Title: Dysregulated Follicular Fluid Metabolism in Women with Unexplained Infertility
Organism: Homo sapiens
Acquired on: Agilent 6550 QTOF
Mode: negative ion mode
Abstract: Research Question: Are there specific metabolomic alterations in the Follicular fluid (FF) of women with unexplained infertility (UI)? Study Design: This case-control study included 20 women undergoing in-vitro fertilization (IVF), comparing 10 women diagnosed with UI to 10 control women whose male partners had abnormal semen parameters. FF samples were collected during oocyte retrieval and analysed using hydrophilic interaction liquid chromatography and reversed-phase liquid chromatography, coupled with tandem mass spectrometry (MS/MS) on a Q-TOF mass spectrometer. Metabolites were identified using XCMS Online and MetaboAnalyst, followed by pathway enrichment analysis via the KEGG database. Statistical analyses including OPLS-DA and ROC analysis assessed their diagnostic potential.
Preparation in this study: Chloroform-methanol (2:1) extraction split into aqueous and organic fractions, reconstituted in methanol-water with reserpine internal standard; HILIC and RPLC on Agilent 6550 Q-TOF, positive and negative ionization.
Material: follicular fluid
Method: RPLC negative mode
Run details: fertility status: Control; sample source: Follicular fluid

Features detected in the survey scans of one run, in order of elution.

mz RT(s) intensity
154.9478 11 9.5e2
260.7791 11 6.0e2
208.9810 11 3.9e2
115.9146 11 3.3e2
314.9813 11 2.7e2
212.8900 12 6.5e2
216.9848 12 5.7e2
258.7590 12 4.0e2
265.8454 14 5.1e2
152.8741 14 5.1e2
407.8933 14 2.9e2
331.9122 15 5.4e2
228.9538 16 5.9e2
210.9356 16 5.4e2
261.8058 16 4.6e2
224.9875 16 4.4e2
210.8376 16 4.4e2
248.9840 16 4.1e2
158.9484 19 5.7e2
228.9840 19 4.8e2
264.9845 19 4.1e2
137.0202 19 4.0e2
286.8726 20 3.4e2
166.9870 20 2.9e2
220.9215 21 1.2e3
198.9487 22 1.3e3
215.8644 22 4.0e2
181.8933 22 3.9e2
223.8323 23 1.1e3
230.9504 23 9.0e2
356.9128 24 6.8e2
252.9379 24 5.7e2
296.9925 24 4.2e2
246.9939 24 3.2e2
159.8558 25 8.7e2
170.8284 25 6.4e2
263.8458 25 4.3e2
256.9509 25 3.9e2
154.9553 26 9.2e2
266.7941 26 5.1e2
154.9432 27 1.1e3
185.8710 27 5.8e2
130.9210 27 5.2e2
204.8206 27 4.8e2
222.9179 27 3.6e2
252.8874 27 2.9e2
158.9157 28 7.2e2
152.9747 28 6.7e2
296.9019 28 5.9e2
268.9044 28 5.4e2
162.0147 28 5.2e2
186.9938 28 5.0e2
229.8660 28 4.2e2
267.8420 28 3.4e2
171.0149 28 3.2e2
300.9816 29 3.3e2
170.9848 31 6.4e2
266.9802 31 5.5e2
264.9845 31 5.4e2
170.8245 31 5.1e2
238.8881 31 4.1e2
320.7382 31 4.0e2
258.7596 31 3.6e2
413.6422 31 3.1e2
192.8814 33 5.6e2
256.7628 34 6.4e2
270.7907 34 5.0e2
124.8870 34 4.6e2
270.9030 35 1.1e3
260.9246 35 4.5e2
332.9113 35 3.8e2
143.8629 35 3.7e2
408.8928 35 3.1e2
256.8182 36 5.4e2
214.9191 36 5.1e2
310.9076 36 4.2e2
230.9024 36 3.0e2
198.9481 37 1.9e3
141.8651 37 7.3e2
252.8960 37 3.1e2
154.9471 38 9.3e2
125.8693 38 7.7e2
160.9120 38 6.5e2
268.7938 39 8.6e2
348.8823 39 6.1e2
256.9477 39 5.5e2
279.8459 39 3.4e2
170.8297 40 5.7e2
194.9853 40 4.6e2
218.9795 40 4.0e2
261.8074 40 3.2e2
194.9238 42 5.3e2
212.8902 42 4.5e2
312.9048 42 3.9e2
190.9905 42 3.3e2
210.8384 42 3.0e2
130.9884 43 5.9e2
135.8892 43 4.8e2
236.9892 43 4.5e2
148.9465 43 3.9e2
